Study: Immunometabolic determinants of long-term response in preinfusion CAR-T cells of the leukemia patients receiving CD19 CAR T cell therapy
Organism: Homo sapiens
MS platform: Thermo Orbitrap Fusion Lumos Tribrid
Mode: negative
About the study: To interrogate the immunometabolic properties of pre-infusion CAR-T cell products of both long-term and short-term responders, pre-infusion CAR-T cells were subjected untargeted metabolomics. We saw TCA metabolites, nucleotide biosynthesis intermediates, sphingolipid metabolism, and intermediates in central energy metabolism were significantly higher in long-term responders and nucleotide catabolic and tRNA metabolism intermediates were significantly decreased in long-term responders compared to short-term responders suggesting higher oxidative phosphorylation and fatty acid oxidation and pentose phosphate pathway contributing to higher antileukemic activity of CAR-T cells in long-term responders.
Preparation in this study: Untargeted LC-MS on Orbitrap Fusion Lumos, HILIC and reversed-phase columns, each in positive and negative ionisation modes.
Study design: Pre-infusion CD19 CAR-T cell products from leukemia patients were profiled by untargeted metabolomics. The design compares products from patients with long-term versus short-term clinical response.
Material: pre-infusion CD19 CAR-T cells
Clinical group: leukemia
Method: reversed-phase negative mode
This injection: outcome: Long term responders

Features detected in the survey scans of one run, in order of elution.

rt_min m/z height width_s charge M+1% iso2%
12.05 148.9391 6.1e4 5 - - -
12.05 456.8369 6.0e4 2 - - -
12.05 278.8972 5.8e4 2 - - -
12.05 410.8429 5.6e4 4 - - -
12.05 312.8583 5.5e4 4 - - -
12.06 324.8825 3.5e5 4 1 7 18
12.06 372.9018 2.6e5 3 - - -
12.06 452.8453 2.5e5 3 - - -
12.06 189.9319 2.4e5 5 - - -
12.06 804.5770 2.4e5 5 1 34 14
12.06 202.0399 2.1e5 5 - - -
12.06 201.6819 1.9e5 2 - - -
12.06 520.8325 1.8e5 3 - - -
12.06 178.9493 1.7e5 4 - - -
12.06 320.8867 1.6e5 4 - - -
12.06 164.9276 1.6e5 5 - - -
12.06 470.8178 1.5e5 3 - - -
12.06 319.8898 1.5e5 4 - - -
12.06 538.8052 1.2e5 3 - - -
12.06 830.5925 1.1e5 8 1 56 -
12.06 337.8626 9.7e4 4 - - -
12.06 502.8599 9.6e4 2 - - -
12.06 338.8595 9.0e4 4 - - -
12.06 588.8200 8.8e4 4 - - -
12.06 570.8473 8.4e4 2 - - -
12.06 323.8849 7.8e4 2 - - -
12.06 193.9269 7.7e4 4 - - -
12.06 540.8010 7.6e4 4 - - -
12.06 486.8823 7.2e4 2 - - -
12.06 246.8867 7.0e4 3 - - -
12.06 332.8269 5.9e4 4 - - -
12.06 166.9246 5.8e4 5 - - -
12.06 773.5828 5.6e4 6 1 47 -
12.06 150.9167 5.3e4 4 - - -
12.06 180.8997 5.3e4 8 - - -
12.06 170.8712 5.1e4 11 - - -
12.07 568.3625 1.7e5 8 1 30 -
12.07 145.9419 1.5e5 5 - - -
12.07 599.3209 1.2e5 7 - - -
12.07 361.8902 6.1e4 4 - - -
12.08 117.9288 2.1e5 2 - - -
12.08 687.5453 1.9e5 7 1 48 -
12.08 112.9994 1.8e5 25 - - -
12.08 230.9561 1.2e5 6 - - -
12.08 362.8758 1.2e5 9 1 30 -
12.08 885.5501 9.5e4 6 - - -
12.09 180.9737 3.6e5 11 - - -
12.09 187.9422 1.4e5 16 - - -
12.09 154.9744 1.2e5 9 - - -
12.09 201.6866 1.2e5 9 - - -
12.09 256.9554 1.1e5 8 - - -
12.09 229.8745 6.1e4 21 - - -
12.09 170.8334 5.6e4 7 - - -
12.09 204.9558 5.0e4 9 - - -
12.10 114.9342 8.5e4 10 - - -
12.10 480.3102 6.1e4 8 - - -
12.11 206.9720 2.3e5 18 - - -
12.12 132.8680 1.0e5 4 - - -
12.12 129.0195 6.3e4 14 - - -
12.15 132.8680 1.2e5 3 - - -
12.15 134.8655 7.4e4 13 - - -
12.16 121.0445 8.5e4 9 - - -
12.17 202.4726 7.6e4 6 - - -
12.20 202.0580 1.7e5 4 - - -
12.20 233.1547 6.6e4 177 - - -
12.22 128.0355 1.2e5 39 - - -
12.22 121.0446 9.3e4 41 - - -
12.24 202.0440 5.1e4 7 - - -
12.25 197.9641 5.3e4 15 - - -
12.32 111.0201 9.0e4 19 - - -
12.35 243.8995 1.4e5 4 - - -
12.35 265.8511 6.2e4 30 - - -
12.35 245.8950 5.3e4 4 - - -
12.36 219.8456 1.7e5 16 - - -
12.36 221.8425 1.1e5 17 - - -
12.37 215.8686 3.3e5 21 - - -
12.37 125.8734 2.5e5 3 - - -
12.38 209.8338 3.6e5 6 - - -
12.38 257.8195 3.4e5 7 - - -
12.38 255.8226 3.2e5 7 - - -
12.38 157.8634 2.2e5 7 - - -
12.38 217.8656 2.1e5 21 - - -
12.38 225.8975 1.7e5 21 - - -
12.38 164.8366 1.6e5 5 - - -
12.38 159.8605 1.3e5 6 - - -
12.38 161.8503 1.3e5 6 - - -
12.38 259.8164 1.1e5 9 - - -
12.38 119.9472 8.9e4 3 - - -
12.38 183.8350 7.3e4 5 - - -
12.38 189.8700 6.2e4 7 - - -
12.38 203.8433 5.9e4 6 - - -
12.39 179.8412 2.6e5 5 - - -
12.39 181.8381 2.4e5 5 - - -
12.39 193.8163 2.2e5 5 - - -
12.39 127.8705 1.7e5 8 - - -
12.39 201.8041 1.5e5 4 - - -
12.39 163.8473 1.1e5 6 - - -
12.39 177.8453 6.6e4 5 - - -
12.39 227.8945 5.7e4 21 - - -
12.40 201.8073 1.1e5 4 - - -
12.42 187.8614 2.7e5 11 - - -
12.42 189.8585 1.7e5 11 - - -
12.42 225.9269 1.5e5 4 - - -
12.42 209.9491 9.9e4 5 - - -
12.42 159.8790 5.4e4 10 - - -
12.43 222.8301 2.9e5 4 1 2 97
12.43 191.9467 1.1e5 15 - - -
12.43 202.0580 9.7e4 9 - - -
12.43 226.8242 8.0e4 4 - - -
12.43 122.8944 7.4e4 9 - - -
12.43 208.9360 5.4e4 6 - - -
12.44 214.8801 3.4e5 5 - - -
12.44 245.8949 2.5e5 4 - - -
12.44 252.9164 1.9e5 6 - - -
12.44 232.8590 1.1e5 5 - - -
12.44 216.8772 9.8e4 5 - - -
12.44 249.8491 9.4e4 3 - - -
12.44 207.9183 8.1e4 8 - - -
12.44 186.8980 7.3e4 5 - - -
12.44 234.8560 6.8e4 5 - - -
12.44 251.8462 6.3e4 3 - - -
12.44 259.8778 6.0e4 4 - - -
12.44 277.8214 5.3e4 7 - - -
12.45 241.8991 3.1e5 3 - - -
12.45 273.8274 1.6e5 7 - - -
12.45 275.8243 1.5e5 7 - - -
12.45 242.8876 6.9e4 6 - - -
12.45 224.9090 5.1e4 6 - - -
12.46 106.0412 8.4e4 22 - - -
12.47 180.0339 1.6e5 7 1 7 7
12.48 126.9052 1.4e5 11 - - -
12.50 125.0358 6.4e4 10 - - -
12.51 178.9781 9.4e4 34 - - -
12.51 197.9641 7.0e4 7 - - -
12.51 352.8538 6.7e4 13 - - -
12.51 116.0354 5.6e4 28 - - -
12.53 126.9051 1.5e5 3 - - -
12.58 109.0409 9.1e4 18 - - -
12.60 137.0358 8.8e4 23 - - -
12.61 125.0358 8.9e4 8 - - -
12.61 122.0361 5.7e4 11 - - -
12.61 134.0363 5.0e4 21 - - -
12.63 111.0201 1.4e5 22 - - -
12.63 116.0354 6.8e4 10 - - -
12.64 141.0307 8.7e4 22 1 6 -
12.67 122.0249 9.4e4 35 - - -
12.67 127.0151 8.9e4 46 - - -
12.67 117.0195 8.5e4 53 - - -
12.67 131.0352 7.5e4 51 - - -
12.67 129.0195 7.4e4 43 - - -
12.69 208.9839 5.1e4 4 - - -
12.70 202.0993 6.9e4 4 - - -
12.71 122.0249 1.1e5 9 - - -
12.71 202.0556 5.6e4 11 - - -
12.72 146.9388 3.1e5 10 - - -
12.72 145.9310 3.0e5 10 1 3 -
12.72 225.8974 1.9e5 10 - - -
12.72 198.9375 1.7e5 9 - - -
12.72 125.8734 1.2e5 20 - - -
12.72 180.9736 1.1e5 6 - - -
12.72 178.9780 1.1e5 9 - - -
12.72 239.9030 8.8e4 7 - - -
12.72 352.8538 8.5e4 9 - - -
12.72 233.9308 7.5e4 9 - - -
12.73 206.9720 8.3e4 9 - - -
12.73 307.8561 8.0e4 8 - - -
12.73 420.8412 5.8e4 6 - - -
12.74 111.0201 1.2e5 3 - - -
12.74 128.0354 1.1e5 9 - - -
12.74 227.8944 6.0e4 14 - - -
12.74 135.9021 5.6e4 9 - - -
12.75 135.0507 9.6e4 33 - - -
12.75 116.0354 5.8e4 12 - - -
12.75 102.9489 5.6e4 10 - - -
12.76 202.0611 1.5e5 13 - - -
12.76 219.8455 5.9e4 13 - - -
12.79 135.0506 8.1e4 2 - - -
12.85 131.0351 7.6e4 6 - - -
12.90 202.0610 9.3e4 9 - - -
12.91 121.0446 8.0e4 4 - - -
12.93 127.0151 8.7e4 6 1 7 -
12.94 117.0194 8.8e4 9 - - -
12.94 131.0351 7.9e4 4 - - -
12.97 202.0549 7.9e4 11 - - -
12.98 121.0446 7.8e4 3 - - -
12.98 129.0195 7.2e4 8 - - -
12.99 117.0195 8.0e4 2 - - -
12.99 208.9839 5.3e4 22 - - -
13.00 126.9052 3.2e5 47 - - -
13.00 131.0352 8.2e4 6 - - -
13.01 122.0249 1.1e5 12 - - -
13.01 116.0354 5.5e4 10 - - -
13.04 121.0446 8.7e4 9 1 5 -
13.11 122.0249 1.1e5 5 - - -
13.11 127.0151 1.0e5 13 - - -
13.14 121.0296 6.9e4 70 - - -
13.17 111.0201 1.1e5 27 - - -
13.19 128.0354 9.4e4 2 - - -
13.22 117.0194 7.8e4 5 - - -
13.22 116.0354 5.4e4 11 - - -
13.23 128.0354 1.0e5 5 - - -
13.23 131.0351 8.3e4 9 - - -
13.24 202.0900 2.1e5 52 - - -
13.24 201.6843 6.5e4 14 - - -
13.30 157.8632 9.0e4 109 - - -
13.31 128.0354 1.1e5 18 - - -
13.31 202.0548 6.1e4 6 - - -
13.32 111.0201 1.1e5 4 - - -
13.32 202.0994 6.6e4 6 - - -
13.33 122.0249 1.1e5 15 - - -
13.34 131.0351 8.5e4 13 - - -
13.35 202.0612 1.5e5 10 - - -
13.37 111.0201 1.1e5 7 1 7 -
13.37 207.0505 5.4e4 158 - - -
13.38 161.0458 1.2e5 167 - - -
13.40 126.9051 1.7e5 7 - - -
13.41 127.0150 1.0e5 28 - - -
13.49 201.6853 5.0e4 6 - - -
13.51 215.8685 3.3e5 109 - - -
13.51 225.8974 2.5e5 106 - - -
13.51 217.8655 2.2e5 108 - - -
13.51 125.8733 1.4e5 96 - - -
13.51 122.0248 1.2e5 4 - - -
13.51 111.0201 1.1e5 5 - - -
13.51 233.9308 9.3e4 105 - - -
13.51 420.8413 8.1e4 104 - - -
13.55 352.8538 1.1e5 107 - - -
13.56 111.0201 1.0e5 3 - - -
13.57 131.0351 8.5e4 8 - - -
13.59 122.0248 1.1e5 5 - - -
13.60 126.9051 1.6e5 9 - - -
13.64 126.9051 1.4e5 6 - - -
13.67 111.0201 1.1e5 8 - - -
13.68 122.0248 1.2e5 4 - - -
13.68 236.9291 6.5e4 105 - - -
13.68 129.9759 6.5e4 42 - - -
13.71 151.0709 3.0e5 171 - - -
13.72 145.9309 3.7e5 108 - - -
13.72 158.9788 8.8e4 108 - - -
13.72 206.9720 7.8e4 107 - - -
13.72 180.9735 7.5e4 109 - - -
13.72 209.9267 5.3e4 107 - - -
13.73 131.0351 8.8e4 26 - - -
13.74 111.0201 1.1e5 4 - - -
13.74 227.8944 8.3e4 103 - - -
13.74 116.0354 6.0e4 99 - - -
13.74 219.8455 5.7e4 107 - - -
13.75 239.9030 1.0e5 105 - - -
13.77 178.9780 7.9e4 109 - - -
13.77 229.8743 5.5e4 100 - - -
13.78 197.9034 7.2e4 106 - - -
13.81 126.9051 1.3e5 5 - - -
13.81 122.0248 1.2e5 13 - - -
13.81 123.9466 1.0e5 74 - - -
13.81 135.9021 7.8e4 104 - - -
13.82 111.0201 1.1e5 6 - - -
13.82 117.9288 6.0e4 108 - - -
13.82 285.9087 5.6e4 105 - - -
13.86 126.9051 1.2e5 4 - - -
13.88 202.0580 1.1e5 7 - - -
13.91 111.0201 1.0e5 4 - - -
13.92 202.0549 6.7e4 5 - - -
13.93 121.0296 6.9e4 74 - - -
13.93 202.0994 6.0e4 4 - - -
13.94 126.9051 1.3e5 3 - - -
13.95 122.0248 1.2e5 3 - - -
14.00 122.0248 1.1e5 8 - - -
14.00 111.0201 1.1e5 4 - - -
14.01 126.9051 1.2e5 4 - - -
14.06 126.9051 1.3e5 4 - - -
14.07 111.0201 1.0e5 5 - - -
14.10 129.0194 7.8e4 107 - - -
14.13 112.9993 2.4e5 168 - - -
14.13 159.0665 5.4e4 170 - - -
14.14 111.0201 1.1e5 16 - - -
14.15 202.0576 7.9e4 19 - - -
14.18 126.9051 1.3e5 15 - - -
14.18 117.0194 9.6e4 50 - - -
14.26 122.0248 1.1e5 6 - - -
14.27 128.0354 1.1e5 65 - - -
14.30 145.0508 7.7e4 176 - - -
14.36 202.0962 8.2e4 20 - - -
14.42 126.9051 1.1e5 4 - - -
14.42 122.0248 1.1e5 4 - - -
14.46 131.0351 8.9e4 34 - - -
14.51 135.0507 8.6e4 28 - - -
14.52 307.8561 1.5e5 97 - - -
14.52 111.0201 1.1e5 6 - - -
14.52 202.0580 8.6e4 8 - - -
14.56 123.9465 1.1e5 24 - - -
14.57 126.9051 1.2e5 26 - - -
14.57 117.0194 9.5e4 23 - - -
14.61 122.0248 1.1e5 13 - - -
14.61 111.0201 1.0e5 3 - - -
14.62 198.9374 2.4e5 105 - - -
14.62 164.8363 7.4e4 89 - - -
14.66 202.0901 1.5e5 61 - - -
14.67 131.0351 8.8e4 17 - - -
14.73 126.8811 7.1e4 79 - - -
14.74 336.8589 6.2e4 58 - - -
14.75 128.0354 1.0e5 13 - - -
14.77 170.8711 7.7e4 86 - - -
14.79 122.0249 1.1e5 10 - - -
14.79 102.9488 9.6e4 91 - - -
14.79 258.9158 8.1e4 88 - - -
14.80 127.0150 1.1e5 72 - - -
14.80 111.0201 1.1e5 13 - - -
14.81 132.8680 6.2e4 90 - - -
14.82 160.8423 2.4e5 88 - - -
14.82 187.8613 1.5e5 76 - - -
14.82 326.9034 6.7e4 78 - - -
14.82 394.8908 6.1e4 79 - - -
14.82 197.8908 5.4e4 76 - - -
14.82 375.8435 5.4e4 88 - - -
14.82 136.9099 5.8e4 83 - - -
14.84 189.8583 9.1e4 77 - - -
14.84 202.0576 6.5e4 5 - - -
14.85 162.8393 2.4e5 88 - - -
14.86 111.0201 1.0e5 2 - - -
14.86 180.8998 1.0e5 85 - - -
14.86 207.9182 5.5e4 79 - - -
14.91 202.0549 7.8e4 3 - - -
14.92 202.0994 9.7e4 3 - - -
14.92 202.0878 1.5e5 2 - - -
14.93 202.0579 9.3e4 4 - - -
